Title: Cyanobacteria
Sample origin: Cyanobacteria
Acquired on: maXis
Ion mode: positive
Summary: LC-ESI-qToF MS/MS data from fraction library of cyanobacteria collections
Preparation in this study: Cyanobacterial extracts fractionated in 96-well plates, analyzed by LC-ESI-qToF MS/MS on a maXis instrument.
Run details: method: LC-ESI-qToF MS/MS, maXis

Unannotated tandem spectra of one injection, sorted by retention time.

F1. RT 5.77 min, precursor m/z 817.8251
mz: [133.100, 184.017, 224.174, 320.255, 351.195, 364.268, 415.135, 441.250, 475.166, 574.135, 594.708, 649.239, 663.283, 747.464]
y: [70, 70, 64, 64, 100, 78, 76, 75, 96, 68, 79, 64, 75, 66]

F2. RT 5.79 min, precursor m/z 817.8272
mz: [233.180, 316.106, 321.174, 371.161, 465.092, 624.390, 643.377, 658.409, 695.372, 746.444, 747.462, 788.596, 814.516, 815.495]
y: [55, 57, 56, 81, 57, 71, 71, 55, 100, 63, 80, 60, 63, 65]

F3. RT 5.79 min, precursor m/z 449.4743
mz: [124.073, 188.052, 242.977, 243.846, 247.127, 251.102, 283.172, 356.179, 365.144, 367.141, 367.183, 383.159, 401.163, 442.204]
y: [61, 55, 100, 66, 62, 55, 61, 59, 71, 59, 59, 98, 68, 56]

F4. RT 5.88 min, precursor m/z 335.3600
mz: [175.107, 207.099, 208.103, 317.208, 333.175]
y: [4, 100, 11, 6, 5]

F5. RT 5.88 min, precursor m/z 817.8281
mz: [159.121, 218.116, 371.162, 395.137, 471.232, 539.282, 544.306, 695.365, 696.372, 700.431, 701.447, 746.444, 747.442, 815.511]
y: [29, 28, 34, 29, 30, 28, 31, 67, 41, 35, 50, 100, 50, 71]

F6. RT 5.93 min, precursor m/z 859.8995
mz: [217.010, 299.200, 314.275, 317.093, 372.159, 416.157, 441.237, 672.255, 673.277, 759.789, 769.385, 781.308, 846.414, 852.980]
y: [73, 78, 100, 90, 81, 88, 73, 88, 100, 88, 80, 78, 76, 75]

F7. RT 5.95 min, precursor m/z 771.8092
mz: [147.081, 317.216, 337.119, 339.183, 394.213, 417.241, 431.246, 445.192, 562.994, 597.774, 702.545, 712.692, 738.430, 739.452]
y: [72, 83, 83, 80, 86, 100, 77, 77, 84, 81, 86, 89, 91, 73]

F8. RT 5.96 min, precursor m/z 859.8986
mz: [107.004, 184.044, 220.938, 261.033, 353.169, 360.031, 379.176, 418.246, 484.192, 491.280, 541.091, 591.118, 605.319, 608.138]
y: [66, 72, 100, 78, 71, 72, 68, 98, 97, 66, 71, 85, 68, 66]

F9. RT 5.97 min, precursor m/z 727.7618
mz: [149.113, 187.118, 211.080, 226.950, 292.224, 293.228, 317.175, 362.258, 371.158, 435.309, 502.364, 503.372, 580.398, 687.307]
y: [33, 40, 30, 32, 100, 34, 30, 34, 48, 31, 62, 34, 30, 32]

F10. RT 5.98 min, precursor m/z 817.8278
mz: [219.097, 324.152, 371.156, 458.237, 491.274, 599.113, 607.305, 613.633, 675.317, 721.357, 746.450, 749.383, 814.435, 815.513]
y: [5, 6, 6, 5, 6, 6, 5, 5, 5, 6, 9, 6, 5, 100]

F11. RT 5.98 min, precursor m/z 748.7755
mz: [133.103, 175.117, 219.058, 232.015, 243.138, 250.214, 339.193, 360.217, 371.156, 373.179, 383.210, 443.244, 464.162, 571.179]
y: [79, 100, 79, 84, 81, 79, 81, 84, 84, 98, 81, 91, 86, 79]

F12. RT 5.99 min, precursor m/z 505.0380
mz: [133.086, 146.987, 276.157, 328.141, 339.180, 346.167, 351.189, 366.167, 441.263, 444.169, 496.318, 496.821, 497.143, 503.367]
y: [44, 55, 41, 41, 44, 41, 42, 47, 41, 43, 100, 71, 51, 57]

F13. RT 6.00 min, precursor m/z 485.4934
mz: [133.086, 155.095, 199.125, 291.226, 365.142, 383.157, 384.159, 401.168, 406.172, 411.234, 424.180, 474.305, 482.809, 483.315]
y: [53, 45, 47, 63, 92, 52, 39, 82, 47, 74, 100, 81, 70, 46]

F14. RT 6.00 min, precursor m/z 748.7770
mz: [193.088, 215.030, 217.060, 256.226, 371.094, 437.246, 457.239, 458.260, 585.048, 593.404, 596.083, 596.267, 618.828, 746.438]
y: [48, 42, 41, 39, 43, 42, 100, 53, 47, 86, 41, 41, 46, 57]

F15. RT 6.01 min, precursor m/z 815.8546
mz: [146.117, 159.115, 219.104, 226.947, 250.094, 258.135, 303.186, 371.165, 401.233, 527.386, 713.303, 746.454, 748.461, 799.108]
y: [67, 70, 75, 80, 71, 65, 68, 100, 81, 77, 72, 70, 72, 71]

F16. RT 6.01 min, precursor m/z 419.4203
mz: [121.066, 177.087, 177.119, 216.114, 219.097, 235.110, 247.130, 273.143, 333.168, 342.213, 360.238, 382.714, 417.188, 417.231]
y: [22, 19, 17, 15, 100, 16, 29, 41, 23, 16, 16, 27, 27, 26]

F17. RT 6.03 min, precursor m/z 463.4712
mz: [121.064, 133.082, 146.098, 165.087, 177.107, 209.115, 243.146, 389.215, 400.231, 422.112, 452.284, 453.784, 460.773, 461.282]
y: [33, 50, 27, 36, 39, 47, 24, 59, 47, 25, 43, 25, 54, 100]

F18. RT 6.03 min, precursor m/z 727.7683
mz: [133.068, 178.062, 220.846, 245.127, 247.933, 264.230, 292.226, 293.229, 351.141, 371.156, 430.089, 435.258, 502.362, 503.362]
y: [9, 9, 9, 12, 9, 15, 100, 29, 11, 10, 10, 11, 56, 31]

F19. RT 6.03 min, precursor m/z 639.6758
mz: [127.041, 177.108, 186.087, 215.082, 251.123, 262.101, 263.120, 463.770, 480.306, 511.080, 551.747, 573.309, 585.379, 637.395]
y: [71, 60, 57, 57, 63, 65, 57, 62, 74, 57, 62, 58, 61, 100]

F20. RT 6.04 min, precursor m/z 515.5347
mz: [117.013, 162.137, 268.277, 346.303, 380.230, 410.235, 433.119, 433.185, 442.340, 448.371, 485.290, 486.291, 493.268, 493.306]
y: [80, 79, 80, 89, 100, 85, 92, 82, 79, 92, 95, 90, 75, 100]

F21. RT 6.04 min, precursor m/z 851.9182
mz: [107.969, 131.067, 146.059, 177.108, 183.025, 291.234, 292.236, 371.155, 385.221, 455.159, 469.936, 515.324, 538.321, 776.354]
y: [71, 76, 66, 100, 70, 69, 74, 69, 67, 71, 73, 97, 70, 70]

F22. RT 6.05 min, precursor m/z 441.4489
mz: [133.084, 145.097, 165.092, 171.062, 199.120, 205.123, 343.218, 366.146, 372.176, 375.207, 417.733, 438.749, 439.147, 439.248]
y: [45, 48, 49, 49, 45, 45, 48, 51, 48, 54, 52, 100, 69, 62]

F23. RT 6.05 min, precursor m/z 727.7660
mz: [133.075, 199.157, 217.984, 226.968, 291.934, 292.224, 347.167, 353.210, 367.175, 371.165, 463.771, 502.361, 503.373, 612.630]
y: [21, 21, 20, 19, 22, 100, 20, 23, 19, 21, 19, 65, 25, 23]

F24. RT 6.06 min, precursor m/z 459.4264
mz: [127.036, 131.083, 158.930, 160.064, 197.068, 214.120, 223.138, 232.132, 339.185, 364.123, 399.213, 400.217, 401.213, 419.235]
y: [14, 11, 11, 11, 12, 11, 11, 11, 14, 25, 100, 25, 17, 11]

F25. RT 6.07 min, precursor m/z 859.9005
mz: [165.093, 184.071, 214.077, 299.170, 335.213, 474.820, 485.203, 515.313, 572.749, 773.456, 855.577, 856.584, 857.381, 858.380]
y: [55, 49, 47, 43, 49, 44, 47, 50, 52, 62, 70, 84, 100, 81]

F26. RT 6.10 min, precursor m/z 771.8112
mz: [220.102, 243.117, 284.097, 371.162, 401.170, 427.133, 536.695, 566.741, 673.186, 685.384, 691.022, 741.500, 755.475, 768.528]
y: [64, 64, 66, 83, 66, 71, 100, 71, 66, 68, 62, 63, 68, 99]

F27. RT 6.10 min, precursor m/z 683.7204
mz: [140.081, 202.086, 267.168, 307.229, 357.141, 371.163, 447.172, 523.273, 530.210, 590.437, 596.817, 625.353, 680.474, 680.833]
y: [32, 33, 33, 36, 36, 100, 34, 37, 35, 33, 35, 40, 40, 33]

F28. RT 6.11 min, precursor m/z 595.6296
mz: [193.119, 253.961, 258.295, 259.121, 299.201, 301.197, 333.232, 335.208, 381.105, 381.291, 425.189, 506.329, 593.342, 593.550]
y: [71, 76, 69, 75, 100, 73, 71, 73, 90, 69, 85, 80, 83, 75]

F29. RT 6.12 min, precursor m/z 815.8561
mz: [811.554, 812.553]
y: [100, 94]

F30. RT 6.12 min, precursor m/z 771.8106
mz: [685.374, 768.536]
y: [100, 58]

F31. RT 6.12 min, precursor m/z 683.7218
mz: [187.146, 226.947, 237.165, 254.145, 271.153, 273.133, 303.138, 352.228, 371.233, 518.179, 560.779, 597.325, 677.105, 681.433]
y: [54, 49, 54, 59, 48, 54, 49, 48, 49, 48, 53, 100, 49, 68]

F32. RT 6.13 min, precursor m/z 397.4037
mz: [184.074, 283.175, 317.212, 318.211, 321.238, 357.134, 361.229, 364.037, 376.133, 381.330, 394.220, 394.728, 395.238, 395.287]
y: [27, 29, 84, 31, 47, 37, 33, 31, 29, 31, 29, 59, 100, 37]

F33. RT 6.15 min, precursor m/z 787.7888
mz: [169.097, 209.081, 240.067, 302.165, 318.200, 443.254, 529.367, 548.183, 566.745, 651.361, 667.390, 675.330, 720.550, 785.504]
y: [74, 77, 64, 72, 64, 72, 64, 100, 71, 67, 87, 70, 68, 90]

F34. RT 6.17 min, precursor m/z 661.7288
mz: [121.103, 131.069, 133.082, 147.075, 165.092, 177.114, 214.156, 221.135, 291.233, 335.253, 362.204, 512.557, 536.311, 659.409]
y: [36, 33, 100, 49, 54, 54, 37, 73, 68, 37, 93, 34, 51, 34]

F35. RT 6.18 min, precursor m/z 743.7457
mz: [175.112, 177.050, 221.136, 247.207, 265.122, 313.272, 394.727, 407.166, 529.338, 673.133, 698.531, 699.394, 741.420, 741.458]
y: [64, 69, 53, 66, 56, 100, 53, 65, 65, 58, 57, 83, 93, 73]

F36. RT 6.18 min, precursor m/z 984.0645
mz: [269.168, 283.262, 292.148, 313.278, 357.174, 405.097, 431.126, 507.170, 531.346, 674.425, 805.324, 838.231, 859.099, 882.617]
y: [50, 49, 60, 49, 100, 50, 54, 53, 56, 50, 77, 51, 61, 50]

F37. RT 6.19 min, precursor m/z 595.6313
mz: [146.103, 149.043, 155.064, 171.065, 199.099, 243.116, 256.313, 263.166, 303.141, 331.720, 372.711, 470.251, 515.337, 535.161]
y: [64, 64, 76, 69, 74, 99, 65, 64, 100, 65, 80, 85, 65, 69]

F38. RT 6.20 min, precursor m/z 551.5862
mz: [138.030, 166.035, 173.083, 199.100, 215.086, 316.181, 349.708, 354.896, 389.189, 389.833, 472.205, 488.085, 494.276, 549.009]
y: [83, 79, 83, 83, 79, 81, 79, 81, 100, 96, 79, 83, 81, 83]

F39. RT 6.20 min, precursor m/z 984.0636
mz: [123.133, 193.088, 226.960, 305.168, 333.073, 468.171, 562.113, 635.127, 661.799, 850.445, 889.704, 894.988, 915.951, 923.561]
y: [87, 79, 77, 80, 87, 100, 77, 80, 86, 79, 96, 77, 77, 82]

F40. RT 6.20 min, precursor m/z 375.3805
mz: [114.066, 143.087, 153.058, 166.094, 170.075, 180.084, 200.018, 227.137, 242.119, 340.163, 372.714, 373.158, 373.223, 373.726]
y: [41, 41, 38, 45, 48, 40, 38, 38, 53, 41, 100, 38, 66, 42]

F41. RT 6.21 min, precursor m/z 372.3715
mz: [169.015, 171.031, 207.135, 214.911, 233.067, 249.126, 250.104, 257.152, 273.031, 277.115, 295.215, 345.102, 351.199, 361.680]
y: [71, 68, 68, 96, 97, 84, 100, 71, 70, 67, 66, 74, 75, 84]

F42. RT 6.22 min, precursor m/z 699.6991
mz: [139.078, 183.109, 203.052, 226.960, 247.196, 270.850, 287.090, 291.229, 308.197, 375.263, 385.700, 397.244, 494.808, 697.399]
y: [72, 73, 65, 66, 65, 65, 74, 72, 68, 97, 65, 74, 74, 100]

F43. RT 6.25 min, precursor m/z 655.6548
mz: [121.069, 179.084, 211.136, 240.789, 501.198, 509.207, 522.222, 523.236, 568.231, 569.237, 580.443, 583.246, 652.442, 653.380]
y: [28, 20, 19, 19, 20, 19, 22, 23, 100, 28, 24, 20, 24, 22]

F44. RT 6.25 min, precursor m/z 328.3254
mz: [131.082, 153.051, 174.071, 201.165, 225.105, 238.110, 246.106, 260.104, 261.092, 265.100, 268.125, 283.124, 286.307, 286.922]
y: [35, 39, 38, 59, 42, 49, 62, 100, 35, 35, 41, 65, 36, 34]

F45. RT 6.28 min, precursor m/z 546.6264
mz: [115.088, 179.042, 225.165, 253.058, 305.120, 329.220, 345.165, 379.100, 437.185, 455.148, 494.016, 527.282, 529.372, 530.379]
y: [38, 32, 37, 33, 32, 32, 33, 34, 42, 35, 33, 32, 100, 34]

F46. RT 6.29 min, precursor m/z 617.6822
mz: [121.064, 133.086, 165.091, 175.094, 177.110, 221.139, 247.205, 265.166, 291.231, 292.233, 309.187, 317.243, 335.259, 491.284]
y: [39, 54, 49, 59, 69, 62, 96, 65, 100, 45, 47, 33, 85, 55]

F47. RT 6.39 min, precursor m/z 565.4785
mz: [288.150, 317.106, 378.167, 477.224, 493.257, 494.228, 505.700, 521.220, 522.226, 536.245, 547.239, 548.243, 550.222, 551.216]
y: [26, 21, 21, 34, 27, 26, 22, 34, 26, 42, 22, 28, 100, 26]

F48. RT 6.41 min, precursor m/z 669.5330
mz: [537.206, 539.221, 553.238, 554.251, 555.254, 565.241, 567.222, 568.228, 580.230, 582.251, 583.244, 584.255, 595.222, 667.239]
y: [19, 18, 27, 37, 25, 17, 45, 33, 17, 100, 42, 17, 18, 45]

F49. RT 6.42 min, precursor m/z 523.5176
mz: [209.051, 222.991, 296.701, 299.088, 332.185, 342.167, 351.136, 361.064, 362.866, 383.141, 383.168, 409.231, 504.823, 513.227]
y: [82, 75, 79, 79, 89, 93, 75, 89, 79, 84, 79, 77, 100, 84]

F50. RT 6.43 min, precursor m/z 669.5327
mz: [359.215, 512.233, 534.225, 537.233, 539.234, 553.244, 554.247, 567.221, 568.225, 569.225, 582.248, 583.249, 584.253, 667.227]
y: [13, 16, 13, 12, 22, 37, 33, 75, 31, 16, 100, 44, 16, 22]

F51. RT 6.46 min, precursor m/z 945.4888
mz: [206.993, 353.197, 389.107, 447.066, 448.072, 449.061, 450.072, 451.065, 483.043, 484.046, 485.040, 486.042, 487.033, 943.412]
y: [8, 5, 9, 83, 16, 57, 10, 13, 93, 21, 100, 22, 22, 15]

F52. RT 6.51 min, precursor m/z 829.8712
mz: [175.067, 226.948, 267.044, 288.920, 301.056, 301.180, 308.941, 367.142, 410.732, 432.252, 467.121, 591.260, 724.424, 781.422]
y: [61, 100, 61, 81, 66, 53, 57, 53, 53, 61, 63, 74, 57, 55]

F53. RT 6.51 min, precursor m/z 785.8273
mz: [173.046, 189.081, 220.102, 226.954, 253.080, 271.125, 280.047, 341.195, 413.285, 419.245, 483.021, 642.364, 695.098, 737.740]
y: [64, 100, 70, 70, 71, 62, 62, 67, 64, 67, 62, 68, 68, 78]

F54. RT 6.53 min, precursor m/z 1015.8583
mz: [471.183, 473.243, 481.201, 539.198, 567.241, 643.258, 653.277, 654.279, 699.414, 702.900, 729.299, 739.312, 815.335, 825.342]
y: [66, 48, 100, 52, 58, 54, 51, 67, 49, 48, 51, 79, 76, 76]

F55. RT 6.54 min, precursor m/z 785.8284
mz: [151.036, 172.118, 198.226, 209.122, 226.999, 284.141, 355.144, 375.257, 419.245, 572.830, 579.307, 661.282, 715.225, 783.445]
y: [64, 54, 58, 100, 62, 52, 53, 76, 66, 55, 61, 56, 60, 52]

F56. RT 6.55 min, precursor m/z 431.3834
mz: [49.910, 123.087, 131.004, 144.048, 149.021, 178.135, 205.124, 206.123, 226.949, 238.132, 245.109, 267.025, 387.190, 429.322]
y: [25, 24, 26, 24, 23, 24, 100, 35, 39, 26, 37, 27, 26, 36]

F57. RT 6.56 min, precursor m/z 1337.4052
mz: [290.082, 295.195, 445.088, 449.267, 654.383, 667.391, 669.271, 671.428, 699.407, 876.435, 920.842, 1021.509, 1254.152, 1268.916]
y: [97, 86, 79, 72, 70, 67, 74, 100, 70, 67, 72, 67, 63, 68]

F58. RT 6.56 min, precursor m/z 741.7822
mz: [143.084, 144.018, 173.132, 211.173, 214.917, 364.292, 375.241, 427.240, 431.204, 432.203, 479.563, 504.276, 650.195, 675.750]
y: [20, 25, 23, 20, 22, 24, 26, 21, 100, 28, 21, 23, 21, 19]

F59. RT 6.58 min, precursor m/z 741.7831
mz: [211.061, 320.242, 335.184, 362.123, 373.345, 375.250, 376.263, 431.200, 432.198, 442.087, 449.233, 466.726, 537.396, 625.351]
y: [51, 49, 73, 38, 36, 39, 54, 100, 56, 36, 35, 41, 35, 36]

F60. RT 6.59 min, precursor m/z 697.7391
mz: [151.019, 177.079, 263.108, 312.181, 331.035, 341.223, 383.179, 385.178, 403.188, 425.219, 432.285, 470.767, 538.291, 694.414]
y: [23, 23, 23, 24, 39, 24, 37, 100, 26, 24, 28, 25, 27, 29]

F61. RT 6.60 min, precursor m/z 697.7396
mz: [226.958, 315.230, 322.157, 341.204, 383.185, 385.177, 402.236, 414.115, 530.788, 598.254, 653.157, 655.371, 694.492, 695.406]
y: [20, 18, 21, 22, 40, 100, 21, 18, 26, 19, 21, 19, 27, 37]

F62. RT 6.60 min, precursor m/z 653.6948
mz: [205.130, 207.096, 208.102, 255.168, 319.218, 332.217, 341.209, 369.159, 376.264, 402.160, 431.219, 499.262, 511.375, 567.315]
y: [73, 100, 67, 67, 96, 71, 73, 67, 69, 83, 67, 84, 68, 77]

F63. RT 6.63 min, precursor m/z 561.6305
mz: [213.095, 249.123, 263.121, 274.141, 278.212, 281.194, 322.146, 351.195, 430.892, 432.211, 469.994, 488.164, 496.771, 558.341]
y: [53, 52, 100, 53, 48, 53, 47, 53, 47, 49, 59, 54, 52, 60]

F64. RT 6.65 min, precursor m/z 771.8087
mz: [150.897, 184.080, 226.959, 336.189, 353.166, 353.204, 354.053, 383.167, 507.354, 530.325, 558.251, 571.521, 578.272, 656.129]
y: [50, 48, 100, 52, 51, 53, 54, 47, 55, 49, 60, 52, 53, 51]

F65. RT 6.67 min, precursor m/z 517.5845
mz: [112.052, 145.050, 209.131, 334.655, 345.114, 390.152, 418.195, 453.160, 454.271, 457.188, 458.224, 460.223, 470.254, 471.722]
y: [73, 90, 94, 100, 76, 89, 73, 78, 79, 75, 95, 89, 76, 78]

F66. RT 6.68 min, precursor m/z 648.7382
mz: [109.099, 184.070, 198.877, 265.140, 278.152, 309.158, 325.276, 585.180, 601.095, 615.445, 627.808, 634.913, 638.769, 645.367]
y: [55, 100, 56, 60, 49, 65, 56, 53, 54, 62, 71, 49, 49, 55]

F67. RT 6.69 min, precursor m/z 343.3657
mz: [109.104, 154.166, 163.070, 174.137, 211.064, 229.084, 275.106, 281.141, 299.109, 302.166, 309.215, 321.233, 341.210, 341.270]
y: [18, 15, 15, 16, 16, 19, 15, 21, 17, 17, 16, 16, 100, 20]

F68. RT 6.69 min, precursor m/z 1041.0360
mz: [126.055, 136.037, 167.071, 236.860, 379.155, 579.352, 602.204, 651.578, 765.118, 766.401, 828.270, 830.373, 833.306, 1039.379]
y: [88, 75, 73, 75, 86, 75, 78, 80, 75, 100, 75, 100, 81, 78]

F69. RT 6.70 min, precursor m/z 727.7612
mz: [184.072, 205.125, 271.204, 300.077, 337.154, 337.223, 358.144, 406.289, 553.262, 561.728, 580.185, 602.731, 724.335, 725.469]
y: [97, 49, 57, 51, 48, 51, 57, 52, 49, 54, 57, 49, 48, 100]

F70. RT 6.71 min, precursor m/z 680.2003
mz: [73.089, 135.078, 239.098, 322.175, 363.251, 481.104, 582.248, 583.251, 626.394, 676.921, 677.404, 677.466, 678.418, 678.474]
y: [47, 42, 41, 41, 100, 44, 47, 47, 44, 58, 95, 47, 53, 72]

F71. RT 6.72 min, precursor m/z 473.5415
mz: [101.090, 127.078, 137.041, 177.162, 271.135, 313.273, 315.096, 383.215, 390.109, 405.163, 415.656, 443.227, 449.757, 451.548]
y: [80, 70, 83, 78, 89, 75, 91, 77, 81, 77, 75, 100, 87, 86]

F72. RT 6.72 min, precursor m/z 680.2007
mz: [191.111, 218.124, 247.197, 363.254, 551.227, 553.245, 567.225, 568.219, 582.248, 583.248, 584.251, 661.399, 677.395, 678.470]
y: [14, 14, 14, 18, 16, 24, 21, 16, 100, 36, 20, 14, 18, 23]

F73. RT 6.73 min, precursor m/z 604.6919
mz: [144.057, 206.029, 266.135, 271.165, 320.249, 346.190, 403.235, 437.227, 447.249, 480.153, 499.245, 569.864, 587.424, 603.068]
y: [59, 69, 68, 61, 68, 84, 65, 74, 65, 59, 61, 66, 100, 80]

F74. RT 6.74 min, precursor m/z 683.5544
mz: [481.215, 505.213, 533.217, 535.198, 539.228, 540.229, 553.241, 554.247, 567.224, 582.243, 583.248, 584.251, 585.251, 680.421]
y: [17, 19, 16, 21, 33, 17, 52, 44, 46, 100, 87, 46, 18, 24]

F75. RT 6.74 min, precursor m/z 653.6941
mz: [171.062, 184.107, 187.154, 188.914, 215.174, 257.142, 344.216, 357.217, 420.268, 427.302, 483.362, 501.167, 553.307, 650.476]
y: [77, 75, 63, 65, 63, 72, 65, 68, 72, 68, 100, 73, 80, 80]

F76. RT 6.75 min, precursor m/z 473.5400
mz: [111.032, 145.033, 188.103, 191.139, 221.113, 316.124, 371.249, 378.360, 428.178, 441.268, 444.199, 451.255, 467.409, 470.788]
y: [48, 53, 62, 51, 100, 51, 54, 56, 65, 64, 54, 56, 51, 56]

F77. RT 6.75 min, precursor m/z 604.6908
mz: [133.094, 165.057, 271.157, 284.161, 289.107, 319.160, 376.281, 398.918, 434.178, 528.279, 536.705, 548.138, 560.044, 587.416]
y: [73, 80, 67, 81, 70, 83, 71, 87, 74, 83, 73, 100, 73, 69]

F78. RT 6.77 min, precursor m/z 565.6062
mz: [127.035, 139.047, 142.057, 218.079, 219.070, 230.109, 286.874, 288.158, 349.225, 366.205, 422.236, 443.165, 503.173, 509.356]
y: [75, 92, 71, 69, 82, 78, 72, 83, 100, 72, 78, 98, 71, 75]

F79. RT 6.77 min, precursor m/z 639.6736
mz: [111.043, 149.098, 207.098, 235.040, 259.114, 277.140, 290.176, 305.164, 325.275, 433.750, 440.724, 515.319, 549.736, 623.240]
y: [83, 76, 81, 76, 81, 76, 76, 100, 93, 90, 86, 86, 86, 78]

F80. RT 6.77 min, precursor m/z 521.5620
mz: [127.032, 232.088, 259.163, 286.086, 308.014, 317.211, 319.181, 340.761, 353.327, 358.726, 372.173, 435.651, 483.191, 519.319]
y: [73, 84, 73, 75, 97, 81, 77, 94, 100, 77, 80, 83, 81, 100]

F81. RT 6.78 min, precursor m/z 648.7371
mz: [107.084, 207.038, 225.120, 257.126, 305.182, 331.010, 331.169, 359.205, 439.676, 487.373, 519.239, 529.157, 537.802, 636.708]
y: [79, 74, 79, 100, 98, 79, 75, 85, 87, 77, 96, 77, 87, 91]

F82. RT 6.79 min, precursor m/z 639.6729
mz: [170.093, 245.160, 248.219, 287.168, 305.168, 343.220, 350.115, 363.673, 422.392, 466.150, 504.683, 532.793, 593.328, 637.336]
y: [73, 62, 77, 71, 75, 64, 62, 73, 66, 75, 64, 71, 68, 100]

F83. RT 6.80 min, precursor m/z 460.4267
mz: [146.070, 219.093, 235.068, 244.973, 335.165, 337.159, 339.190, 372.116, 399.211, 400.216, 402.958, 418.215, 442.355, 458.385]
y: [49, 59, 32, 32, 30, 57, 30, 26, 100, 56, 26, 35, 25, 28]

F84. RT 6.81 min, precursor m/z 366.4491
mz: [139.075, 189.010, 194.221, 203.072, 235.126, 251.166, 286.310, 287.210, 307.066, 318.187, 319.229, 322.689, 323.187, 348.252]
y: [70, 68, 77, 67, 82, 85, 80, 78, 85, 70, 78, 100, 68, 68]

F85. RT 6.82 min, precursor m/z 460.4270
mz: [134.092, 146.070, 183.112, 219.091, 244.976, 253.191, 268.116, 285.048, 291.221, 299.191, 337.160, 338.160, 368.192, 394.701]
y: [78, 57, 58, 58, 100, 55, 58, 64, 52, 51, 81, 70, 54, 66]

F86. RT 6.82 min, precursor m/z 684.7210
mz: [208.809, 225.163, 342.211, 343.219, 357.206, 366.288, 371.167, 414.265, 554.251, 555.254, 567.222, 582.250, 583.241, 681.425]
y: [57, 50, 50, 60, 52, 71, 64, 59, 88, 66, 85, 100, 53, 50]

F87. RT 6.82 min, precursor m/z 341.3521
mz: [105.031, 106.085, 194.049, 203.083, 219.109, 248.138, 258.043, 282.279, 283.262, 285.068, 298.215, 303.249, 326.298, 338.265]
y: [27, 100, 27, 29, 29, 26, 29, 26, 51, 26, 26, 36, 34, 52]

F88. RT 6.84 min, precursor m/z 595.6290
mz: [105.070, 143.031, 266.093, 327.295, 331.188, 347.165, 369.262, 399.741, 433.958, 458.321, 499.231, 509.273, 553.354, 593.241]
y: [70, 75, 76, 79, 76, 70, 75, 70, 70, 87, 76, 100, 73, 78]

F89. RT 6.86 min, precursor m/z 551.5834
mz: [155.069, 163.107, 176.149, 180.127, 246.111, 288.922, 306.174, 314.280, 333.037, 357.236, 371.226, 379.108, 389.908, 471.341]
y: [70, 70, 100, 78, 71, 98, 78, 76, 70, 68, 73, 70, 71, 68]

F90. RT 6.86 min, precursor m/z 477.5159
mz: [156.079, 194.066, 215.089, 277.137, 286.174, 287.232, 318.666, 334.218, 349.285, 360.671, 387.249, 395.219, 401.199, 436.782]
y: [100, 81, 65, 68, 78, 89, 87, 67, 94, 81, 63, 63, 89, 75]

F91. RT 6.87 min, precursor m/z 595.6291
mz: [133.061, 232.092, 243.086, 273.081, 277.131, 382.198, 427.216, 453.206, 467.298, 495.203, 509.274, 578.240, 589.346, 592.361]
y: [69, 75, 72, 73, 70, 100, 77, 75, 80, 72, 77, 73, 92, 72]
